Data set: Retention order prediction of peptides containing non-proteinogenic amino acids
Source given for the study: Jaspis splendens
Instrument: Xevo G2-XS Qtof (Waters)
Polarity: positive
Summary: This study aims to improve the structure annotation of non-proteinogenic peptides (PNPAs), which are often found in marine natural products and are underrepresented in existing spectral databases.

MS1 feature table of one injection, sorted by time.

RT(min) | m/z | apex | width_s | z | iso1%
10.38 | 115.965 | 2.8e2 | 4 | - | -
10.39 | 283.258 | 2.8e2 | 2 | - | -
10.41 | 111.520 | 4.3e2 | 2 | - | -
10.41 | 243.881 | 4.0e2 | 3 | - | -
10.41 | 145.963 | 3.4e2 | 2 | - | -
10.42 | 143.960 | 4.6e2 | 3 | 1 | 16
10.43 | 184.986 | 4.2e2 | 3 | - | -
10.43 | 115.963 | 3.3e2 | 1 | - | -
10.43 | 111.528 | 3.9e2 | 1 | - | -
10.44 | 85.077 | 4.9e2 | 1 | - | -
10.44 | 223.992 | 4.9e2 | 1 | - | -
10.44 | 91.509 | 2.8e2 | 1 | - | -
10.44 | 243.885 | 4.8e2 | 0 | - | -
10.44 | 138.979 | 2.8e2 | 1 | - | -
10.45 | 100.508 | 4.3e2 | 0 | - | -
10.45 | 223.987 | 5.2e2 | 7 | - | -
10.45 | 111.526 | 2.9e2 | 1 | - | -
10.45 | 101.069 | 2.6e2 | 2 | - | -
10.46 | 139.988 | 5.2e2 | 3 | - | -
10.46 | 111.517 | 3.1e2 | 0 | - | -
10.46 | 100.517 | 2.8e2 | 1 | - | -
10.47 | 111.521 | 3.1e2 | 1 | - | -
10.47 | 113.017 | 3.4e2 | 3 | - | -
10.48 | 184.983 | 4.4e2 | 2 | - | -
10.48 | 363.310 | 3.2e2 | 0 | - | -
10.49 | 101.071 | 3.9e2 | 1 | - | -
10.49 | 116.108 | 3.4e2 | 1 | - | -
10.49 | 283.266 | 3.0e2 | 1 | - | -
10.49 | 99.968 | 2.6e2 | 3 | - | -
10.49 | 91.502 | 3.8e2 | 1 | - | -
10.50 | 184.988 | 4.0e2 | 1 | - | -
10.50 | 91.511 | 3.5e2 | 2 | - | -
10.51 | 139.986 | 4.3e2 | 3 | - | -
10.51 | 183.969 | 2.8e2 | 1 | - | -
10.51 | 143.957 | 4.3e2 | 3 | - | -
10.52 | 138.970 | 2.8e2 | 1 | - | -
10.52 | 85.080 | 2.8e2 | 2 | - | -
10.52 | 223.989 | 6.0e2 | 3 | - | -
10.52 | 139.995 | 3.4e2 | 1 | - | -
10.52 | 243.880 | 3.2e2 | 1 | - | -
10.53 | 184.983 | 5.7e2 | 2 | - | -
10.53 | 141.960 | 2.8e2 | 1 | - | -
10.54 | 100.518 | 3.9e2 | 1 | - | -
10.54 | 138.969 | 3.0e2 | 1 | - | -
10.54 | 99.520 | 4.7e2 | 1 | - | -
10.54 | 101.070 | 2.9e2 | 3 | - | -
10.54 | 141.987 | 3.1e2 | 1 | - | -
10.55 | 89.505 | 3.1e2 | 1 | - | -
10.55 | 91.510 | 5.2e2 | 1 | - | -
10.55 | 102.092 | 2.7e2 | 2 | - | -
10.56 | 283.258 | 3.7e2 | 2 | - | -
10.56 | 113.016 | 2.9e2 | 1 | - | -
10.57 | 138.978 | 4.0e2 | 3 | - | -
10.57 | 186.980 | 3.9e2 | 1 | - | -
10.58 | 140.992 | 3.2e2 | 1 | - | -
10.58 | 115.962 | 3.5e2 | 5 | - | -
10.58 | 141.981 | 2.9e2 | 2 | - | -
10.59 | 143.957 | 4.9e2 | 1 | - | -
10.59 | 267.269 | 3.2e2 | 1 | - | -
10.59 | 256.912 | 3.1e2 | 1 | - | -
10.59 | 223.990 | 5.3e2 | 3 | - | -
10.59 | 283.267 | 3.7e2 | 0 | - | -
10.60 | 143.960 | 5.0e2 | 1 | - | -
10.60 | 111.521 | 3.9e2 | 0 | - | -
10.60 | 138.975 | 3.4e2 | 1 | - | -
10.61 | 140.973 | 2.9e2 | 1 | - | -
10.61 | 223.985 | 5.2e2 | 1 | - | -
10.61 | 139.984 | 5.0e2 | 1 | - | -
10.61 | 91.010 | 3.2e2 | 2 | - | -
10.61 | 99.968 | 2.7e2 | 1 | - | -
10.62 | 243.880 | 4.8e2 | 1 | - | -
10.62 | 90.515 | 4.6e2 | 1 | - | -
10.62 | 143.957 | 4.8e2 | 1 | - | -
10.62 | 243.882 | 4.4e2 | 1 | - | -
10.62 | 101.072 | 2.7e2 | 1 | - | -
10.62 | 283.263 | 3.7e2 | 1 | - | -
10.63 | 140.997 | 4.7e2 | 1 | - | -
10.64 | 141.983 | 2.7e2 | 1 | - | -
10.64 | 113.018 | 3.2e2 | 1 | - | -
10.64 | 99.972 | 3.0e2 | 1 | - | -
10.65 | 140.994 | 5.3e2 | 1 | - | -
10.65 | 284.910 | 3.5e2 | 3 | - | -
10.65 | 141.988 | 3.7e2 | 1 | - | -
10.65 | 112.518 | 4.4e2 | 2 | - | -
10.65 | 186.977 | 3.9e2 | 1 | - | -
10.65 | 141.981 | 3.6e2 | 3 | - | -
10.65 | 138.980 | 5.2e2 | 1 | - | -
10.66 | 145.953 | 3.6e2 | 1 | - | -
10.66 | 99.969 | 3.6e2 | 1 | - | -
10.66 | 186.985 | 3.2e2 | 1 | - | -
10.66 | 85.075 | 6.1e2 | 1 | - | -
10.66 | 100.017 | 3.3e2 | 1 | - | -
10.67 | 243.883 | 5.3e2 | 3 | - | -
10.67 | 111.520 | 4.4e2 | 1 | - | -
10.67 | 186.981 | 3.5e2 | 1 | - | -
10.67 | 139.986 | 6.5e2 | 2 | - | -
10.68 | 145.955 | 4.1e2 | 1 | - | -
10.68 | 113.025 | 2.8e2 | 1 | - | -
10.68 | 111.526 | 3.0e2 | 0 | - | -
10.68 | 223.991 | 5.9e2 | 1 | - | -
10.69 | 111.517 | 3.2e2 | 1 | - | -
10.69 | 90.513 | 4.7e2 | 1 | - | -
10.69 | 115.964 | 3.7e2 | 1 | - | -
10.69 | 113.019 | 3.2e2 | 1 | - | -
10.70 | 99.521 | 3.6e2 | 2 | - | -
10.70 | 88.075 | 3.0e2 | 1 | - | -
10.70 | 140.996 | 3.0e2 | 2 | - | -
10.70 | 283.260 | 2.9e2 | 3 | - | -
10.71 | 113.015 | 2.9e2 | 0 | - | -
10.71 | 243.880 | 2.7e2 | 1 | - | -
10.71 | 267.266 | 4.1e2 | 1 | - | -
10.72 | 102.090 | 2.8e2 | 2 | - | -
10.72 | 183.960 | 2.7e2 | 1 | - | -
10.73 | 85.080 | 4.1e2 | 1 | - | -
10.73 | 243.882 | 3.8e2 | 0 | - | -
10.74 | 138.973 | 2.9e2 | 1 | - | -
10.75 | 223.989 | 4.1e2 | 1 | - | -
10.75 | 99.509 | 5.0e2 | 1 | - | -
10.75 | 101.071 | 3.8e2 | 0 | - | -
10.76 | 329.157 | 2.9e2 | 1 | - | -
10.76 | 223.986 | 2.9e2 | 1 | - | -
10.77 | 267.267 | 6.5e2 | 3 | - | -
10.77 | 112.015 | 2.8e2 | 1 | - | -
10.78 | 102.093 | 4.0e2 | 3 | - | -
10.78 | 199.167 | 3.3e2 | 1 | - | -
10.79 | 111.027 | 6.3e2 | 1 | - | -
10.79 | 281.246 | 3.8e2 | 1 | - | -
10.79 | 99.511 | 3.9e2 | 2 | - | -
10.79 | 329.158 | 4.4e2 | 2 | - | -
10.80 | 182.958 | 4.9e2 | 1 | - | -
10.80 | 85.082 | 2.6e2 | 1 | - | -
10.80 | 267.265 | 6.5e2 | 3 | - | -
10.81 | 99.510 | 3.0e2 | 1 | - | -
10.81 | 91.504 | 3.0e2 | 2 | - | -
10.82 | 99.518 | 3.4e2 | 1 | - | -
10.82 | 255.229 | 4.3e2 | 3 | - | -
10.82 | 90.507 | 4.7e2 | 1 | - | -
10.83 | 91.502 | 3.0e2 | 1 | - | -
10.83 | 102.090 | 4.9e2 | 0 | - | -
10.84 | 284.265 | 2.9e2 | 1 | - | -
10.84 | 182.961 | 5.7e2 | 2 | - | -
10.85 | 90.516 | 2.6e2 | 1 | - | -
10.85 | 112.017 | 5.0e2 | 3 | - | -
10.86 | 243.889 | 2.8e2 | 1 | - | -
10.86 | 223.987 | 4.6e2 | 3 | - | -
10.87 | 284.268 | 2.8e2 | 3 | - | -
10.87 | 182.960 | 6.1e2 | 1 | - | -
10.87 | 99.512 | 5.2e2 | 0 | - | -
10.87 | 403.239 | 2.9e2 | 1 | - | -
10.87 | 147.935 | 2.9e2 | 1 | - | -
10.88 | 153.129 | 3.0e2 | 1 | - | -
10.88 | 255.230 | 6.3e2 | 1 | - | -
10.88 | 377.325 | 5.1e2 | 1 | - | -
10.88 | 223.990 | 3.7e2 | 2 | - | -
10.88 | 610.575 | 4.2e2 | 2 | - | -
10.88 | 268.271 | 3.5e2 | 2 | - | -
10.88 | 112.013 | 3.4e2 | 1 | - | -
10.88 | 112.085 | 3.1e2 | 1 | - | -
10.88 | 281.242 | 2.9e2 | 1 | - | -
10.89 | 147.931 | 4.2e2 | 1 | - | -
10.89 | 243.885 | 3.1e2 | 1 | - | -
10.89 | 611.589 | 2.7e2 | 1 | - | -
10.89 | 138.973 | 2.6e2 | 2 | - | -
10.89 | 639.163 | 4.2e2 | 2 | - | -
10.89 | 551.502 | 3.1e2 | 1 | - | -
10.89 | 639.172 | 2.9e2 | 4 | - | -
10.89 | 519.134 | 2.9e2 | 1 | - | -
10.89 | 281.250 | 6.3e2 | 2 | - | -
10.89 | 407.333 | 3.7e2 | 1 | - | -
10.89 | 640.171 | 2.7e2 | 3 | - | -
10.90 | 116.107 | 3.7e2 | 6 | - | -
10.90 | 639.606 | 6.1e2 | 2 | - | -
10.90 | 519.156 | 2.8e2 | 2 | - | -
10.90 | 468.384 | 4.3e2 | 4 | - | -
10.90 | 451.362 | 3.4e2 | 1 | - | -
10.90 | 556.445 | 3.0e2 | 0 | - | -
10.90 | 241.218 | 2.8e2 | 2 | - | -
10.90 | 319.286 | 4.1e2 | 3 | - | -
10.90 | 91.509 | 3.0e2 | 2 | - | -
10.90 | 407.340 | 3.9e2 | 4 | - | -
10.91 | 363.316 | 4.9e2 | 2 | - | -
10.91 | 468.394 | 3.8e2 | 2 | - | -
10.91 | 110.017 | 3.0e2 | 2 | - | -
10.91 | 112.015 | 3.0e2 | 2 | - | -
10.93 | 536.165 | 2.6e2 | 2 | - | -
10.93 | 710.702 | 3.4e2 | 2 | - | -
10.93 | 255.224 | 2.9e2 | 0 | - | -
10.93 | 403.229 | 2.6e2 | 2 | - | -
10.94 | 371.101 | 3.4e2 | 1 | - | -
10.94 | 740.710 | 2.6e2 | 1 | - | -
10.94 | 333.298 | 6.4e2 | 1 | - | -
10.94 | 281.244 | 4.4e2 | 1 | - | -
10.94 | 377.327 | 2.7e2 | 1 | - | -
10.94 | 638.599 | 3.5e2 | 1 | - | -
10.94 | 447.113 | 2.9e2 | 1 | - | -
10.94 | 112.018 | 3.9e2 | 1 | - | -
10.94 | 424.364 | 3.0e2 | 3 | - | -
10.94 | 536.191 | 2.7e2 | 1 | - | -
10.94 | 297.082 | 2.6e2 | 1 | - | -
10.95 | 551.509 | 4.1e2 | 4 | - | -
